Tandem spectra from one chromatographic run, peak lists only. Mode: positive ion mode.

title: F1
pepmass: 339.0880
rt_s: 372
peakList:
  81.0353: 9
  83.0508: 6
  85.0295: 5
  89.0370: 8
  109.0255: 8
  145.0248: 18
  146.0332: 12
  177.0537: 100
  178.0589: 6

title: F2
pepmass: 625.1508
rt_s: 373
peakList:
  163.0373: 26
  177.0532: 27
  179.0713: 9
  185.1327: 13
  203.1402: 11
  213.1242: 13
  231.1387: 21
  232.1430: 10
  249.1525: 52
  317.0650: 100
  318.0721: 14
  325.0934: 12
  411.1992: 12
  479.1232: 9

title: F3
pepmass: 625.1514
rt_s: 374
peakList:
  85.0256: 10
  129.0546: 12
  163.0400: 26
  177.0546: 20
  185.1352: 7
  195.0634: 7
  208.1326: 7
  231.1383: 24
  249.1501: 42
  250.1472: 14
  317.0640: 100
  318.0675: 15
  411.2311: 8
  571.2695: 7

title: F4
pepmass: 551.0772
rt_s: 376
peakList:
  69.0312: 4
  73.0270: 4
  85.0286: 9
  97.0255: 4
  105.0175: 3
  109.0272: 11
  127.0395: 15
  145.0481: 9
  159.0276: 10
  177.0552: 53
  178.0552: 5
  303.0482: 100
  304.0539: 14
  339.1047: 8

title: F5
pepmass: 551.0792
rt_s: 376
peakList:
  85.0282: 8
  87.0071: 3
  99.0441: 4
  105.0179: 4
  109.0280: 10
  127.0385: 16
  145.0488: 8
  159.0272: 8
  177.0528: 45
  178.0595: 5
  231.0515: 3
  303.0498: 100
  304.0542: 25
  339.1083: 7

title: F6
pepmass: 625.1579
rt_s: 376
peakList:
  85.0304: 11
  129.0580: 6
  163.0418: 32
  164.0428: 6
  177.0550: 11
  178.0555: 8
  185.1355: 6
  231.1375: 26
  249.1494: 29
  317.0677: 100
  318.0696: 13
  325.0888: 7
  409.1950: 8
  411.1981: 6

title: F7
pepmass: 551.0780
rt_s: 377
peakList:
  85.0284: 8
  87.0068: 3
  97.0281: 2
  105.0170: 3
  109.0293: 8
  127.0396: 16
  145.0498: 8
  147.0329: 2
  159.0275: 6
  177.0537: 19
  231.0485: 4
  303.0485: 100
  304.0513: 18
  321.0951: 3

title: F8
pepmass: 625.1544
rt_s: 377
peakList:
  85.0273: 17
  129.0536: 9
  147.0627: 7
  163.0429: 33
  177.0511: 16
  181.0392: 7
  231.1368: 15
  232.1415: 6
  249.1459: 24
  250.1467: 12
  317.0625: 100
  318.0693: 17
  325.0884: 9
  411.1942: 9

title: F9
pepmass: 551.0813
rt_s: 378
peakList:
  69.0326: 3
  85.0283: 8
  87.0100: 3
  99.0441: 5
  105.0198: 5
  109.0303: 7
  127.0387: 18
  145.0497: 5
  159.0283: 10
  177.0541: 14
  231.0466: 4
  303.0490: 100
  304.0542: 12
  305.0460: 3

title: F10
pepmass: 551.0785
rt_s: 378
peakList:
  69.0319: 6
  85.0273: 6
  97.0277: 4
  105.0158: 5
  109.0271: 9
  127.0398: 12
  145.0488: 9
  159.0239: 5
  177.0542: 17
  178.0626: 3
  231.0546: 5
  301.0309: 3
  303.0490: 100
  304.0510: 19

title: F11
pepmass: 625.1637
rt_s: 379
peakList:
  85.0286: 7
  163.0395: 44
  164.0402: 11
  177.0509: 7
  179.0717: 14
  181.0504: 9
  185.1274: 9
  231.1361: 23
  249.1488: 24
  250.1426: 7
  317.0647: 100
  318.0678: 18
  325.0895: 10
  571.2902: 8

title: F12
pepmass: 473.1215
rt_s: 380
peakList:
  79.0570: 15
  103.0588: 10
  107.0488: 38
  127.0275: 4
  131.0479: 67
  132.0555: 6
  135.0425: 100
  163.0403: 10
  181.0483: 7
  275.0968: 4

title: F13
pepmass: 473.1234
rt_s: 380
peakList:
  77.0376: 11
  79.0542: 22
  107.0500: 30
  109.0332: 4
  125.0583: 3
  127.0392: 6
  131.0481: 73
  132.0571: 9
  135.0428: 100
  136.0452: 6
  163.0382: 23
  164.0419: 5
  181.0432: 10
  439.2134: 4

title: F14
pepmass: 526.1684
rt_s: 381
peakList:
  127.0396: 5
  131.0486: 100
  132.0527: 7
  135.0441: 7
  149.0542: 7
  151.0712: 9
  177.0562: 8
  181.0495: 3
  275.0886: 13
  275.1462: 4
  293.1042: 44
  294.1330: 4
  339.1009: 7
  339.1437: 4

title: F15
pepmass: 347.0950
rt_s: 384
peakList:
  79.0649: 6
  103.0512: 14
  107.0467: 9
  107.0653: 7
  131.0489: 100
  132.0521: 5
  135.0470: 7
  147.1176: 5
  153.0497: 6
  163.0382: 11
  181.0434: 5
  193.1197: 3

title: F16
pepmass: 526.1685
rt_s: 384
peakList:
  103.0532: 4
  127.0384: 7
  131.0481: 100
  132.0510: 8
  135.0421: 10
  149.0644: 6
  149.0948: 5
  163.0426: 6
  177.0499: 4
  275.0937: 13
  276.0768: 4
  293.1029: 40
  293.1902: 3
  294.1039: 5

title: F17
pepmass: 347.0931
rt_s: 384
peakList:
  77.0404: 4
  79.0528: 5
  80.0607: 4
  103.0546: 8
  107.0480: 8
  131.0485: 100
  132.0570: 8
  135.0416: 16
  149.0679: 5
  163.0391: 12
  181.0486: 3
  345.1818: 3

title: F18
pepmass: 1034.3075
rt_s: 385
peakList:
  149.0590: 5
  293.1004: 100
  294.1024: 15
  311.1112: 11
  329.1048: 4
  347.1057: 5
  473.1450: 13
  474.1587: 4
  491.1542: 12
  491.2065: 5
  492.1538: 5
  509.1566: 4
  526.1943: 20
  527.2072: 8

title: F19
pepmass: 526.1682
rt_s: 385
peakList:
  127.0526: 8
  131.0486: 100
  132.0531: 18
  135.0445: 13
  149.0603: 9
  163.0381: 7
  169.0945: 4
  177.0501: 8
  181.0481: 12
  201.1310: 3
  275.0850: 15
  276.0956: 4
  293.1039: 45
  294.1035: 8

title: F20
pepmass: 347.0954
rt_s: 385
peakList:
  74.0626: 2
  79.0516: 6
  97.0647: 3
  103.0535: 11
  107.0481: 10
  108.0534: 4
  121.1004: 3
  125.0565: 3
  131.0493: 100
  132.0527: 9
  135.0437: 18
  149.0598: 2
  163.0405: 18
  246.0484: 2

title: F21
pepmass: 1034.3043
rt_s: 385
peakList:
  131.0455: 4
  135.0546: 3
  293.1021: 100
  294.1046: 15
  311.1102: 10
  329.1069: 5
  473.1404: 15
  474.1435: 4
  491.1555: 7
  509.1659: 7
  526.1927: 25
  527.1931: 6
  527.2715: 4
  528.2014: 3

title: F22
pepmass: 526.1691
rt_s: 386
peakList:
  103.0522: 6
  127.0388: 9
  131.0488: 100
  132.0503: 10
  135.0481: 8
  149.0571: 9
  163.0406: 7
  181.0472: 5
  275.0915: 10
  276.0943: 4
  293.1049: 33
  294.1026: 11
  294.1452: 6
  311.1107: 4

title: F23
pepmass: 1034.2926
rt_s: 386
peakList:
  131.0476: 4
  293.0985: 100
  294.1003: 17
  295.0931: 3
  311.1107: 12
  329.1096: 3
  473.1445: 17
  474.1339: 6
  491.1578: 10
  492.1536: 5
  509.1809: 8
  526.1861: 32
  526.4011: 3
  527.1924: 7

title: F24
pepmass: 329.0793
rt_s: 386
peakList:
  77.0360: 6
  79.0554: 5
  81.0712: 5
  93.0664: 4
  103.0571: 15
  131.0481: 100
  132.0527: 12
  135.0442: 13
  149.0768: 6
  163.0947: 4
  181.0439: 7

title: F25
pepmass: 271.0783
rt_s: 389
peakList:
  77.0380: 37
  78.0421: 5
  79.0549: 10
  81.0298: 6
  91.0533: 55
  93.0692: 75
  94.0823: 6
  103.0543: 100
  104.0554: 9
  105.0321: 39
  121.0653: 88
  122.0641: 7
  131.0512: 6
  149.0584: 15

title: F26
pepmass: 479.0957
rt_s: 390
peakList:
  85.0267: 12
  97.0409: 6
  105.0336: 8
  127.0385: 7
  145.0482: 5
  177.0519: 3
  195.0575: 3
  249.0717: 5
  267.1041: 3
  317.0673: 100
  317.1772: 3
  318.0674: 19
  319.0590: 3
  319.1068: 5

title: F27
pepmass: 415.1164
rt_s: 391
peakList:
  69.0301: 4
  73.0236: 4
  105.0339: 100
  106.0368: 7
  121.0636: 6
  127.0383: 7
  131.0477: 48
  132.0495: 5
  149.0587: 13
  253.0864: 4
  293.1052: 7

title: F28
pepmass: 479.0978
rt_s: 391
peakList:
  81.0334: 2
  85.0272: 16
  87.0459: 4
  97.0291: 5
  105.0326: 4
  109.0279: 3
  123.0417: 3
  123.0674: 2
  127.0390: 5
  145.0496: 4
  267.0794: 4
  317.0660: 100
  318.0681: 24
  319.0692: 4

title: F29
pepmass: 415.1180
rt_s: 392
peakList:
  77.0377: 9
  85.0286: 4
  93.0696: 7
  99.0477: 3
  105.0328: 100
  106.0409: 4
  107.0444: 3
  121.0645: 12
  131.0480: 31
  149.0612: 14
  253.0840: 3
  253.1240: 4

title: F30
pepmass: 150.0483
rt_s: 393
peakList:
  65.0387: 4
  77.0381: 100
  78.0455: 8
  79.0546: 11
  91.0548: 76
  92.0573: 11
  93.0686: 16
  95.0498: 7
  103.0545: 18
  105.0452: 16

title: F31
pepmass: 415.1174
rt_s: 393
peakList:
  77.0380: 4
  105.0333: 100
  106.0364: 5
  121.0621: 7
  127.0374: 10
  131.0496: 52
  149.0585: 16
  253.0815: 5
  254.0838: 3

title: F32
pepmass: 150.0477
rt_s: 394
peakList:
  65.0372: 4
  77.0386: 100
  78.0427: 16
  79.0540: 6
  81.0420: 5
  91.0553: 68
  92.0589: 6
  93.0688: 16
  95.0528: 10
  103.0552: 18
  104.0584: 6
  105.0437: 13
  131.0505: 5

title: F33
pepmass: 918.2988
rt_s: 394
peakList:
  131.0475: 7
  149.0666: 10
  253.0849: 22
  254.0903: 9
  271.0959: 100
  272.0963: 19
  415.1772: 7
  433.1533: 39
  434.1531: 17
  468.1157: 5
  468.1952: 42
  469.1877: 18

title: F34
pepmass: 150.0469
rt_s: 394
peakList:
  77.0379: 100
  78.0473: 5
  79.0558: 5
  81.0312: 4
  91.0550: 60
  92.0587: 13
  93.0700: 18
  95.0517: 9
  103.0535: 23
  105.0443: 13
  118.0381: 4
  121.0664: 9

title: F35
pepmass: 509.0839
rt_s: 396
peakList:
  79.0546: 11
  85.0281: 9
  107.0484: 21
  131.0488: 43
  135.0463: 6
  145.0509: 10
  153.0063: 5
  163.0353: 16
  177.0551: 6
  199.0141: 26
  201.0154: 8
  347.0749: 100
  348.0782: 24
  349.0798: 4

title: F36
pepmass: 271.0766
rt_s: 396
peakList:
  77.0382: 48
  78.0400: 4
  79.0549: 18
  91.0545: 35
  92.0572: 4
  93.0695: 90
  94.0725: 5
  103.0535: 95
  104.0516: 7
  105.0335: 33
  121.0649: 100
  122.0702: 8
  131.0490: 8
  149.0584: 10

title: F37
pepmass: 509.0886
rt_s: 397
peakList:
  69.0366: 4
  79.0538: 4
  85.0295: 12
  107.0484: 15
  127.0374: 4
  131.0479: 25
  135.0421: 11
  163.0377: 16
  177.0543: 5
  181.0488: 4
  199.0127: 22
  201.0164: 6
  347.0761: 100
  348.0762: 16

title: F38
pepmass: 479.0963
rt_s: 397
peakList:
  85.0284: 12
  97.0295: 5
  109.0293: 2
  127.0391: 4
  145.0527: 4
  317.0652: 100
  318.0678: 19

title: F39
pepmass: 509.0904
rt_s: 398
peakList:
  79.0535: 6
  85.0281: 10
  99.0466: 5
  107.0505: 11
  127.0373: 5
  131.0506: 17
  135.0435: 5
  145.0531: 5
  153.0098: 5
  163.0371: 9
  177.0536: 8
  199.0125: 13
  347.0751: 100
  348.0788: 23

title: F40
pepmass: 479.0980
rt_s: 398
peakList:
  85.0273: 13
  97.0271: 3
  127.0385: 5
  145.0490: 4
  317.0644: 100
  318.0668: 17
  319.0638: 5

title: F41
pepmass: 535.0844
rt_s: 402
peakList:
  131.0434: 4
  147.0817: 3
  163.0417: 10
  177.0458: 6
  193.1183: 3
  286.0594: 4
  287.0540: 100
  288.0566: 15
  337.1632: 4
  434.2542: 4
  477.3274: 4

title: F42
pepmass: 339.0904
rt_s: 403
peakList:
  81.0704: 5
  83.0847: 5
  85.0283: 5
  97.0272: 7
  102.0532: 5
  109.0249: 4
  117.0307: 6
  145.0291: 35
  147.1182: 5
  148.1231: 4
  177.0556: 100
  178.0585: 15

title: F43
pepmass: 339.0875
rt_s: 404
peakList:
  81.0321: 3
  85.0256: 5
  97.0281: 5
  99.0441: 6
  117.0299: 6
  145.0265: 32
  148.1310: 3
  149.0533: 3
  177.0547: 100
  178.0562: 14
  179.0629: 3
  195.0880: 3

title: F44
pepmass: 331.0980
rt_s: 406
peakList:
  69.0325: 4
  79.0504: 5
  81.0696: 12
  91.0525: 7
  103.0526: 16
  109.0634: 7
  119.0466: 7
  123.0402: 4
  131.0482: 100
  132.0529: 16
  137.0560: 6
  147.0372: 5
  165.0618: 4
  183.0614: 4

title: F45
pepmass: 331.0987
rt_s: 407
peakList:
  77.0375: 3
  79.0539: 8
  81.0694: 9
  91.0530: 10
  103.0538: 14
  109.0634: 10
  119.0527: 5
  123.0424: 3
  131.0485: 100
  132.0533: 12
  137.0578: 9
  147.0395: 3
  149.0537: 3
  165.0507: 6

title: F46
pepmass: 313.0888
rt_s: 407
peakList:
  79.0515: 3
  91.0555: 4
  95.0481: 2
  103.0538: 19
  104.0594: 3
  119.0489: 8
  131.0483: 100
  132.0507: 10
  137.0570: 3
  147.0405: 2
  165.0552: 5

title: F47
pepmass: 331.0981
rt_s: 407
peakList:
  69.0300: 3
  79.0531: 8
  81.0688: 11
  91.0539: 7
  97.0249: 2
  103.0543: 13
  109.0641: 8
  119.0474: 9
  123.0428: 3
  131.0480: 100
  132.0515: 12
  137.0577: 9
  149.0587: 2
  165.0523: 5

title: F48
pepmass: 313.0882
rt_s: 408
peakList:
  91.0531: 5
  103.0536: 23
  104.0568: 3
  109.0659: 4
  119.0498: 4
  131.0488: 100
  132.0538: 11
  137.0610: 2
  147.0349: 2
  165.0531: 6

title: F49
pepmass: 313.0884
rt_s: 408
peakList:
  81.0691: 4
  91.0536: 5
  103.0538: 19
  104.0600: 2
  109.0653: 3
  119.0486: 5
  131.0491: 100
  132.0511: 13
  137.0605: 4
  147.0398: 3
  165.0517: 4

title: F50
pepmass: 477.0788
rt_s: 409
peakList:
  85.0268: 4
  105.0348: 3
  131.0472: 11
  149.0555: 4
  179.0907: 4
  249.0727: 4
  268.0878: 3
  301.0695: 100
  302.0779: 18
  303.0842: 5
  317.0656: 17
  368.6853: 3
  404.0096: 4
  477.0773: 4

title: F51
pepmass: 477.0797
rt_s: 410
peakList:
  85.0285: 3
  121.0858: 3
  123.1229: 3
  145.0475: 3
  166.0535: 2
  177.0518: 3
  249.0715: 2
  301.0682: 100
  302.0733: 19
  303.1417: 2
  304.1086: 3
  317.0630: 11

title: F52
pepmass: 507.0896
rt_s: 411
peakList:
  121.0971: 6
  131.0484: 12
  149.0940: 4
  163.0834: 3
  167.1003: 6
  169.1241: 4
  177.0528: 6
  181.0551: 3
  298.1418: 4
  311.1499: 3
  331.0784: 100
  332.0812: 18
  332.1302: 8
  507.0924: 7

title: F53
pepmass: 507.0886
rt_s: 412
peakList:
  121.1008: 6
  131.0467: 19
  141.0647: 3
  149.0575: 3
  149.0972: 7
  149.1280: 3
  150.1250: 4
  165.0570: 3
  177.0534: 4
  326.1450: 3
  331.0797: 100
  332.0775: 21
  332.1271: 5
  347.0779: 7

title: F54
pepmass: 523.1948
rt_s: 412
peakList:
  93.0681: 24
  107.0861: 10
  121.1004: 100
  131.0924: 10
  149.0564: 13
  149.0943: 57
  167.1097: 29
  169.1229: 16
  177.0552: 35
  178.0555: 10
  293.1391: 23
  311.1487: 44
  325.1441: 18
  343.1540: 11

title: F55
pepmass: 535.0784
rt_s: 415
peakList:
  69.0333: 3
  85.0272: 10
  97.0260: 5
  105.0183: 2
  109.0284: 6
  127.0390: 17
  145.0481: 8
  159.0254: 8
  193.1193: 3
  231.0580: 3
  243.0491: 3
  287.0538: 100
  288.0621: 16
  437.0160: 3

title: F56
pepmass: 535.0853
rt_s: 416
peakList:
  81.0308: 3
  81.0488: 3
  85.0286: 8
  87.0078: 4
  97.0272: 8
  105.0149: 5
  109.0271: 10
  127.0386: 16
  145.0514: 10
  159.0310: 5
  177.0501: 8
  231.0482: 5
  287.0549: 100
  288.0567: 14

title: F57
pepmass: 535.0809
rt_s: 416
peakList:
  81.0321: 4
  85.0285: 12
  97.0252: 3
  99.0435: 5
  105.0190: 4
  109.0240: 6
  127.0399: 17
  128.0391: 4
  145.0485: 8
  147.0250: 4
  159.0254: 8
  231.0464: 7
  287.0547: 100
  288.0612: 13

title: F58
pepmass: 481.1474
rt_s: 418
peakList:
  97.0301: 13
  105.0326: 100
  109.0272: 13
  123.0442: 22
  127.0389: 24
  145.0476: 15
  179.0721: 27
  197.0806: 40
  215.0928: 10
  249.0753: 66
  250.0807: 12
  267.0849: 61
  268.0858: 18
  303.0781: 9

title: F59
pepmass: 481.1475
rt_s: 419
peakList:
  85.0292: 8
  97.0269: 11
  105.0330: 100
  123.0412: 27
  127.0389: 12
  145.0476: 10
  151.0696: 12
  179.0691: 38
  197.0797: 43
  215.0929: 12
  249.0778: 49
  250.0794: 12
  267.0869: 46
  268.0860: 10

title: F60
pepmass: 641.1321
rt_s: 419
peakList:
  153.0642: 8
  167.0303: 5
  177.0517: 34
  303.0480: 100
  304.0451: 26
  305.0502: 7

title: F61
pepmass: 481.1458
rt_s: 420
peakList:
  81.0347: 11
  97.0261: 10
  105.0327: 100
  109.0296: 8
  109.0641: 11
  123.0455: 16
  127.0401: 11
  145.0516: 9
  179.0717: 28
  197.0808: 37
  215.0897: 14
  249.0754: 51
  250.0764: 13
  267.0859: 52

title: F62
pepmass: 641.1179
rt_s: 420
peakList:
  177.0553: 32
  178.0543: 7
  303.0499: 100
  303.1960: 4
  304.0513: 11
  304.1031: 5
  305.0380: 7
  323.1044: 5
  339.1155: 8

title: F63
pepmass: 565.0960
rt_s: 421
peakList:
  69.0330: 3
  73.0301: 3
  85.0278: 8
  97.0263: 3
  105.0239: 8
  109.0316: 5
  127.0396: 10
  145.0492: 7
  159.0301: 6
  177.0446: 5
  231.0500: 5
  231.1369: 2
  317.0627: 100
  318.0714: 19

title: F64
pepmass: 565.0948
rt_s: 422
peakList:
  81.0332: 3
  85.0287: 8
  105.0172: 4
  109.0271: 8
  127.0385: 12
  145.0502: 6
  159.0296: 5
  231.0458: 4
  317.0636: 100
  318.0694: 14
  319.0656: 3

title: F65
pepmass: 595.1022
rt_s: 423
peakList:
  85.0291: 10
  97.0315: 7
  109.0269: 11
  127.0385: 21
  145.0482: 11
  147.0444: 5
  231.0486: 7
  249.0596: 9
  347.0751: 100
  348.0837: 21
  348.1688: 5

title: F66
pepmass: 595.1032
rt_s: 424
peakList:
  69.0370: 6
  99.0423: 4
  109.0281: 6
  127.0366: 13
  129.0519: 4
  145.0493: 14
  147.0464: 5
  159.0293: 8
  216.0979: 3
  247.1344: 4
  347.0744: 100
  348.0771: 19

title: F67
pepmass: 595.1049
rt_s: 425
peakList:
  81.0325: 5
  85.0288: 11
  109.0287: 4
  127.0406: 12
  145.0511: 9
  159.0290: 4
  159.0887: 5
  231.0484: 5
  231.1408: 4
  347.0761: 100
  348.0767: 16
  349.1029: 5

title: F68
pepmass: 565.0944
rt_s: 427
peakList:
  69.0328: 2
  85.0281: 7
  87.0071: 3
  99.0448: 2
  105.0167: 4
  109.0286: 5
  127.0388: 15
  145.0476: 6
  159.0288: 7
  231.0517: 3
  317.0652: 100
  318.0691: 18
  319.0667: 3

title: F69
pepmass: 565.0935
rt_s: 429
peakList:
  69.0331: 3
  85.0280: 11
  87.0072: 3
  97.0305: 3
  105.0179: 5
  109.0289: 7
  127.0390: 16
  145.0493: 7
  159.0281: 8
  231.0486: 4
  317.0642: 100
  318.0684: 20
  319.0696: 3

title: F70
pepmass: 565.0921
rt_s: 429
peakList:
  69.0312: 2
  85.0283: 8
  87.0068: 2
  97.0287: 2
  99.0419: 2
  105.0192: 3
  109.0273: 7
  127.0390: 12
  145.0473: 7
  159.0287: 7
  231.0490: 5
  317.0649: 100
  318.0681: 18

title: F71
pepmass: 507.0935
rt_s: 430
peakList:
  131.0488: 4
  149.0730: 3
  167.0745: 2
  177.0511: 11
  331.0806: 100
  332.0844: 22
  333.0885: 6

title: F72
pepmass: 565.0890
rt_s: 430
peakList:
  85.0284: 7
  97.0279: 3
  99.0412: 4
  105.0182: 4
  109.0281: 8
  127.0381: 15
  145.0513: 5
  159.0276: 7
  231.0516: 5
  317.0648: 100
  318.0673: 23

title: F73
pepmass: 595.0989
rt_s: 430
peakList:
  81.0319: 3
  85.0274: 8
  99.0429: 4
  109.0280: 6
  127.0395: 13
  137.0777: 4
  145.0490: 9
  159.0272: 8
  231.0457: 7
  347.0757: 100
  348.0798: 18
  349.0794: 6

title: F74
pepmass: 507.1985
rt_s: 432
peakList:
  121.0965: 11
  149.0550: 2
  150.0999: 3
  151.1097: 3
  177.0565: 7
  179.0687: 4
  197.0761: 3
  331.0795: 100
  332.0858: 16

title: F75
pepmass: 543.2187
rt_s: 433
peakList:
  93.0677: 24
  121.1014: 100
  123.1202: 28
  127.0395: 15
  149.0954: 59
  167.1039: 41
  169.1217: 68
  177.0545: 83
  179.0711: 31
  195.0708: 17
  197.0860: 18
  311.1456: 43
  331.1693: 28
  489.2125: 21

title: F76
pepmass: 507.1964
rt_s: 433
peakList:
  85.0228: 5
  121.1013: 11
  131.0523: 9
  149.1024: 11
  177.0544: 29
  178.0557: 6
  192.0763: 5
  197.0774: 6
  203.1326: 7
  311.1483: 8
  331.0826: 100
  332.0844: 22
  333.0973: 7
  345.1082: 6

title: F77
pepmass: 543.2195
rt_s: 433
peakList:
  107.0839: 15
  121.1012: 67
  123.1179: 32
  149.0963: 49
  167.1064: 29
  169.1215: 100
  170.1252: 13
  177.0534: 80
  178.0534: 14
  179.0698: 23
  197.0806: 21
  311.1448: 35
  331.1765: 33
  489.2076: 15

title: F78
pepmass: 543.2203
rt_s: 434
peakList:
  93.0687: 14
  121.1009: 52
  123.1167: 33
  149.0955: 36
  167.1073: 32
  169.1228: 95
  175.0408: 16
  177.0536: 100
  179.0691: 43
  197.0800: 14
  311.1503: 32
  312.1609: 15
  331.1756: 31
  507.2265: 14

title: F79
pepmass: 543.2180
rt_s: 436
peakList:
  121.1011: 54
  123.1175: 31
  149.0947: 29
  167.1078: 27
  169.1216: 80
  175.0378: 16
  177.0541: 100
  179.0675: 28
  195.0611: 17
  197.0786: 15
  311.1465: 20
  313.1582: 21
  331.1765: 35
  489.2119: 16

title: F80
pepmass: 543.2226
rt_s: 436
peakList:
  81.0675: 17
  121.1010: 65
  123.1174: 39
  149.0963: 45
  167.1067: 28
  169.1227: 100
  175.0371: 17
  177.0546: 80
  179.0719: 28
  197.0821: 19
  311.1490: 25
  327.1565: 16
  331.1729: 36
  489.2108: 19

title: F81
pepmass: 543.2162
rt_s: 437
peakList:
  121.0999: 100
  123.1150: 40
  127.0368: 17
  149.0955: 55
  151.1096: 25
  167.1071: 45
  169.1199: 96
  170.1247: 15
  177.0547: 84
  178.0577: 21
  179.0704: 54
  197.0810: 27
  311.1466: 32
  331.1782: 18

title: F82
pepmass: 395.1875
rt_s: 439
peakList:
  91.0610: 11
  95.0850: 13
  109.0982: 12
  131.0858: 15
  145.1026: 20
  147.1151: 13
  177.0917: 41
  187.1465: 47
  189.1624: 32
  191.1100: 15
  215.1400: 31
  216.1400: 11
  233.1539: 100
  234.1532: 13

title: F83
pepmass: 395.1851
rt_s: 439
peakList:
  131.0835: 22
  145.1006: 16
  149.0565: 11
  163.0728: 16
  177.0907: 87
  178.0927: 14
  187.1483: 43
  188.1489: 12
  189.1624: 17
  191.1037: 17
  215.1445: 25
  216.1419: 9
  233.1538: 100
  234.1566: 25

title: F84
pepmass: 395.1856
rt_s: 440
peakList:
  131.0847: 12
  145.1004: 9
  149.0588: 9
  163.0744: 13
  177.0898: 66
  178.0946: 12
  187.1478: 40
  188.1479: 8
  189.1655: 12
  191.1053: 18
  215.1413: 17
  216.1432: 8
  233.1529: 100
  234.1579: 14

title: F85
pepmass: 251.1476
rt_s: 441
peakList:
  67.0540: 40
  79.0524: 49
  81.0695: 41
  91.0569: 37
  93.0689: 28
  97.0618: 22
  105.0709: 49
  109.1002: 33
  119.0844: 50
  122.1061: 21
  131.0846: 71
  145.1014: 100
  147.1172: 72
  187.1454: 21

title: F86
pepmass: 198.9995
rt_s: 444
peakList:
  77.0393: 100
  79.0541: 97
  89.0391: 15
  90.0465: 19
  95.0465: 9
  98.9995: 14
  105.0466: 17
  107.0493: 52
  118.0408: 96
  125.0147: 73
  127.0112: 26
  134.0342: 9
  135.0445: 21
  153.0062: 9

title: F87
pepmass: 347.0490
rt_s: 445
peakList:
  103.0547: 7
  131.0487: 100
  132.0532: 8
  163.0376: 22
  164.0417: 3
  181.0046: 12
  183.0010: 4

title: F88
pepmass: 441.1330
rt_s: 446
peakList:
  91.0516: 8
  93.0678: 7
  103.0534: 41
  107.0516: 6
  121.0650: 48
  122.0671: 10
  127.0404: 7
  131.0483: 100
  132.0511: 13
  149.0592: 54
  150.0684: 4
  170.2033: 11
  229.1207: 4
  303.1060: 4

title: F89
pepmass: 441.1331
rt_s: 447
peakList:
  69.0321: 4
  79.0568: 3
  91.0527: 4
  93.0696: 20
  103.0535: 51
  121.0643: 55
  122.0677: 5
  127.0350: 4
  131.0485: 100
  132.0530: 10
  149.0591: 49
  150.0627: 6
  275.0937: 3

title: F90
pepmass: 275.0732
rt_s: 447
peakList:
  69.0325: 11
  99.0449: 5
  103.0554: 35
  127.0386: 6
  131.0484: 100
  132.0496: 11

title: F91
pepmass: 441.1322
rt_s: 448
peakList:
  69.0312: 3
  79.0546: 3
  91.0521: 6
  93.0689: 17
  103.0545: 48
  104.0584: 4
  105.0674: 4
  121.0633: 60
  122.0659: 6
  127.0408: 4
  131.0488: 100
  132.0540: 14
  149.0583: 46
  150.0599: 4

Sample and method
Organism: Eremophila interstans
Mass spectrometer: micrOTOF-Q II
Setting: eremean
Phylogenetic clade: h
Material: leaf extract
Dataset: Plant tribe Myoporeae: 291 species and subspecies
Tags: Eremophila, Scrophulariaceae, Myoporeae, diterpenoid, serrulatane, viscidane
